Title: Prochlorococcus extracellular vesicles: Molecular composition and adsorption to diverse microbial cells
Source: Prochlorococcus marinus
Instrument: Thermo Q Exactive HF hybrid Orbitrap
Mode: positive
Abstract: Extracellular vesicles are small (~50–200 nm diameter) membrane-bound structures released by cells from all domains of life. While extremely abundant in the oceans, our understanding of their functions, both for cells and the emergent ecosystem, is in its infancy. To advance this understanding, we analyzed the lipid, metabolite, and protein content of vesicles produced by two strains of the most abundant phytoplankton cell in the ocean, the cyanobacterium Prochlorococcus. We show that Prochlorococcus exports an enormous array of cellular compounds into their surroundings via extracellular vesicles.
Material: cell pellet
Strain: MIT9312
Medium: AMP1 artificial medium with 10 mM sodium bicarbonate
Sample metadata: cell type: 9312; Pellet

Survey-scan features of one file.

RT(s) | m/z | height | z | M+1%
1372 | 514.834 | 1.4e6 | - | -
1372 | 381.904 | 1.4e6 | - | -
1372 | 813.775 | 1.2e6 | - | -
1372 | 528.888 | 1.2e6 | - | -
1372 | 855.766 | 1.1e6 | 1 | 32
1372 | 835.757 | 1.1e6 | - | -
1372 | 740.783 | 1.1e6 | - | -
1372 | 844.723 | 1.0e6 | - | -
1372 | 700.766 | 9.9e5 | - | -
1372 | 637.798 | 7.5e5 | 1 | 60
1372 | 298.922 | 7.4e5 | - | -
1373 | 168.946 | 7.0e7 | - | -
1373 | 318.900 | 4.0e7 | 1 | 4
1373 | 208.938 | 2.7e7 | - | -
1373 | 275.914 | 2.9e6 | - | -
1373 | 236.933 | 2.3e6 | - | -
1373 | 789.821 | 1.6e6 | - | -
1373 | 678.772 | 1.5e6 | - | -
1373 | 487.842 | 1.2e6 | - | -
1373 | 611.869 | 1.2e6 | - | -
1373 | 793.766 | 1.2e6 | - | -
1373 | 297.921 | 1.2e6 | - | -
1373 | 707.811 | 1.0e6 | - | -
1373 | 751.775 | 9.6e5 | - | -
1373 | 731.755 | 9.4e5 | - | -
1373 | 753.748 | 9.3e5 | - | -
1373 | 634.852 | 9.1e5 | - | -
1373 | 488.842 | 8.0e5 | - | -
1374 | 105.043 | 1.0e7 | - | -
1374 | 815.748 | 1.2e6 | - | -
1375 | 632.847 | 1.7e7 | - | -
1375 | 169.980 | 9.5e6 | 1 | 4
1375 | 592.829 | 9.4e6 | - | -
1375 | 845.756 | 9.8e5 | - | -
1375 | 426.868 | 7.5e5 | - | -
1376 | 844.774 | 2.5e6 | - | -
1376 | 717.833 | 1.7e6 | - | -
1378 | 106.972 | 2.0e6 | - | -
1379 | 94.046 | 1.5e6 | - | -
1379 | 104.009 | 1.2e6 | - | -
1380 | 780.713 | 1.4e6 | - | -
1380 | 714.737 | 7.9e5 | - | -
1381 | 798.749 | 8.2e5 | - | -
1381 | 820.733 | 8.0e5 | - | -
1382 | 568.785 | 3.9e6 | - | -
1382 | 648.822 | 3.7e6 | 1 | 8
1382 | 710.822 | 2.7e6 | 1 | 10
1382 | 816.786 | 2.2e6 | 1 | 15
1382 | 674.749 | 2.1e6 | - | -
1382 | 692.785 | 1.6e6 | - | -
1382 | 652.768 | 1.5e6 | - | -
1382 | 546.803 | 1.5e6 | - | -
1382 | 754.786 | 1.4e6 | - | -
1382 | 794.804 | 1.3e6 | - | -
1382 | 714.771 | 1.1e6 | - | -
1382 | 736.750 | 1.0e6 | - | -
1383 | 502.813 | 4.6e6 | 1 | 5
1383 | 732.804 | 3.0e6 | 1 | 11
1383 | 670.804 | 2.3e6 | 1 | 9
1383 | 608.777 | 2.1e6 | - | -
1383 | 630.786 | 1.6e6 | - | -
1384 | 396.849 | 1.0e7 | 1 | 4
1384 | 462.820 | 5.4e6 | 1 | 6
1384 | 564.839 | 4.2e6 | 1 | 7
1384 | 480.857 | 3.8e6 | 1 | 7
1384 | 330.877 | 3.8e6 | - | -
1384 | 440.839 | 3.4e6 | - | -
1384 | 502.838 | 3.3e6 | - | -
1384 | 626.840 | 2.9e6 | 1 | 8
1384 | 436.841 | 2.6e6 | - | -
1384 | 586.821 | 2.6e6 | - | -
1384 | 524.821 | 2.1e6 | - | -
1384 | 608.803 | 1.4e6 | - | -
1384 | 838.767 | 9.2e5 | - | -
1385 | 250.892 | 2.9e7 | 1 | 3
1385 | 290.884 | 2.6e7 | 1 | 3
1385 | 356.856 | 1.3e7 | 1 | 3
1385 | 334.874 | 9.8e6 | 1 | 4
1385 | 312.892 | 7.0e6 | 1 | 5
1385 | 542.857 | 6.6e6 | 1 | 8
1385 | 224.912 | 6.2e6 | - | -
1385 | 396.874 | 5.6e6 | 1 | 6
1385 | 268.902 | 4.8e6 | - | -
1385 | 418.856 | 4.5e6 | 1 | 6
1385 | 518.787 | 2.4e6 | - | -
1385 | 584.758 | 2.0e6 | - | -
1385 | 664.796 | 1.9e6 | - | -
1385 | 458.875 | 1.8e6 | - | -
1385 | 748.778 | 1.6e6 | - | -
1385 | 686.778 | 1.4e6 | - | -
1385 | 374.854 | 1.2e6 | - | -
1385 | 690.723 | 1.1e6 | - | -
1385 | 832.760 | 1.1e6 | - | -
1385 | 624.751 | 1.0e6 | - | -
1385 | 480.819 | 1.0e6 | - | -
1385 | 318.879 | 1.0e6 | - | -
1385 | 646.760 | 9.3e5 | - | -
1385 | 708.758 | 9.1e5 | - | -
1385 | 668.742 | 8.7e5 | - | -
1385 | 562.777 | 8.7e5 | - | -
1385 | 624.777 | 8.5e5 | - | -
1385 | 770.760 | 8.5e5 | - | -
1386 | 478.794 | 3.2e6 | - | -
1386 | 580.813 | 2.3e6 | 1 | 9
1386 | 374.892 | 1.8e6 | - | -
1386 | 518.813 | 1.7e6 | - | -
1386 | 456.814 | 1.5e6 | - | -
1386 | 726.796 | 1.4e6 | - | -
1386 | 602.795 | 1.3e6 | - | -
1386 | 452.816 | 1.2e6 | - | -
1386 | 540.795 | 9.5e5 | - | -
1387 | 184.920 | 2.0e7 | 1 | 1
1387 | 372.830 | 6.2e6 | 1 | 4
1387 | 412.822 | 4.6e6 | 1 | 4
1387 | 228.910 | 2.9e6 | - | -
1387 | 434.830 | 1.8e6 | - | -
1387 | 642.814 | 1.5e6 | - | -
1387 | 346.851 | 1.5e6 | - | -
1387 | 414.846 | 1.0e6 | - | -
1388 | 144.927 | 1.0e8 | 1 | 1
1388 | 306.858 | 1.2e7 | 1 | 2
1388 | 558.831 | 4.1e6 | 1 | 8
1388 | 412.848 | 3.0e6 | - | -
1388 | 496.831 | 2.0e6 | - | -
1388 | 600.732 | 9.6e5 | - | -
1388 | 390.866 | 9.4e5 | - | -
1388 | 742.770 | 8.4e5 | - | -
1388 | 185.954 | 7.4e5 | - | -
1389 | 350.848 | 4.9e6 | - | -
1389 | 574.805 | 2.3e6 | 1 | 9
1389 | 308.882 | 2.2e6 | 1 | 13
1389 | 494.768 | 1.7e6 | - | -
1389 | 284.876 | 1.6e6 | - | -
1389 | 596.787 | 1.6e6 | - | -
1389 | 474.849 | 1.5e6 | - | -
1389 | 101.071 | 1.4e6 | - | -
1389 | 680.770 | 1.2e6 | - | -
1389 | 534.761 | 1.1e6 | - | -
1389 | 534.787 | 1.0e6 | - | -
1389 | 658.788 | 1.0e6 | - | -
1389 | 496.792 | 8.1e5 | 1 | 16
1389 | 702.752 | 7.8e5 | - | -
1389 | 266.866 | 1.7e7 | 1 | 3
1389 | 200.894 | 1.0e7 | - | -
1389 | 328.866 | 3.7e6 | 1 | 4
1389 | 388.804 | 3.3e6 | - | -
1389 | 428.796 | 2.7e6 | - | -
1389 | 240.886 | 1.8e6 | - | -
1389 | 202.892 | 1.6e6 | - | -
1389 | 512.805 | 1.2e6 | - | -
1389 | 510.742 | 1.1e6 | - | -
1389 | 450.805 | 9.5e5 | - | -
1389 | 490.823 | 9.4e5 | - | -
1389 | 472.788 | 8.1e5 | - | -
1390 | 430.820 | 8.6e5 | - | -
1390 | 612.761 | 8.0e5 | - | -
1391 | 322.832 | 5.0e6 | - | -
1391 | 103.087 | 2.1e6 | - | -
1391 | 119.082 | 1.4e6 | - | -
1391 | 444.770 | 1.0e6 | - | -
1391 | 390.828 | 9.7e5 | - | -
1391 | 80.954 | 8.0e5 | - | -
1392 | 160.901 | 4.7e7 | 1 | 1
1392 | 282.839 | 7.8e6 | 1 | 3
1392 | 366.822 | 2.2e6 | - | -
1392 | 242.910 | 2.1e6 | 1 | 15
1392 | 344.840 | 1.7e6 | - | -
1392 | 244.884 | 1.6e6 | - | -
1392 | 428.822 | 1.6e6 | - | -
1392 | 338.806 | 1.4e6 | - | -
1392 | 590.779 | 1.2e6 | - | -
1392 | 306.884 | 1.2e6 | - | -
1392 | 404.778 | 1.2e6 | - | -
1392 | 324.830 | 1.1e6 | - | -
1392 | 260.858 | 8.5e5 | - | -
1392 | 382.796 | 7.4e5 | - | -
1393 | 176.875 | 8.9e6 | 1 | 1
1393 | 94.930 | 6.0e6 | - | -
1393 | 216.868 | 2.5e6 | - | -
1393 | 324.856 | 1.9e6 | 1 | 13
1393 | 298.813 | 1.8e6 | - | -
1393 | 258.884 | 1.5e6 | 1 | 12
1393 | 340.830 | 1.0e6 | - | -
1393 | 96.928 | 9.7e5 | - | -
1393 | 406.802 | 7.2e5 | - | -
1395 | 202.918 | 3.1e6 | 1 | 12
1396 | 83.061 | 3.0e6 | - | -
1396 | 218.891 | 1.5e6 | 1 | 16
1398 | 119.082 | 1.4e6 | - | -
1398 | 136.946 | 9.1e5 | 1 | 15
1402 | 163.033 | 1.4e6 | 1 | 12
1406 | 122.007 | 1.5e6 | - | -
1431 | 142.117 | 7.8e5 | - | -
1433 | 212.095 | 8.4e5 | - | -
1434 | 141.113 | 1.1e7 | - | -
1434 | 214.090 | 1.5e6 | - | -
1435 | 98.072 | 4.6e6 | - | -
1435 | 110.072 | 1.5e6 | - | -
1436 | 99.056 | 8.4e5 | - | -
1454 | 118.087 | 7.2e6 | 1 | 6
1470 | 141.051 | 2.7e6 | - | -
1473 | 103.087 | 2.2e6 | 1 | 4
1473 | 119.082 | 1.6e6 | - | -
1473 | 85.077 | 1.6e6 | 1 | 4
1474 | 151.035 | 2.3e6 | 1 | 12
1481 | 124.041 | 1.6e6 | - | -
1481 | 114.092 | 9.6e5 | - | -
1482 | 222.112 | 2.3e6 | - | -
1484 | 182.078 | 1.2e6 | 1 | 11
1487 | 164.067 | 3.5e7 | 1 | 11
1487 | 180.044 | 3.1e6 | 1 | 6
1488 | 123.041 | 1.3e7 | - | -
1488 | 192.062 | 1.8e6 | - | -
1488 | 313.000 | 7.3e5 | 1 | 31
1495 | 197.008 | 1.4e6 | 1 | 13
1497 | 181.031 | 1.9e6 | - | -
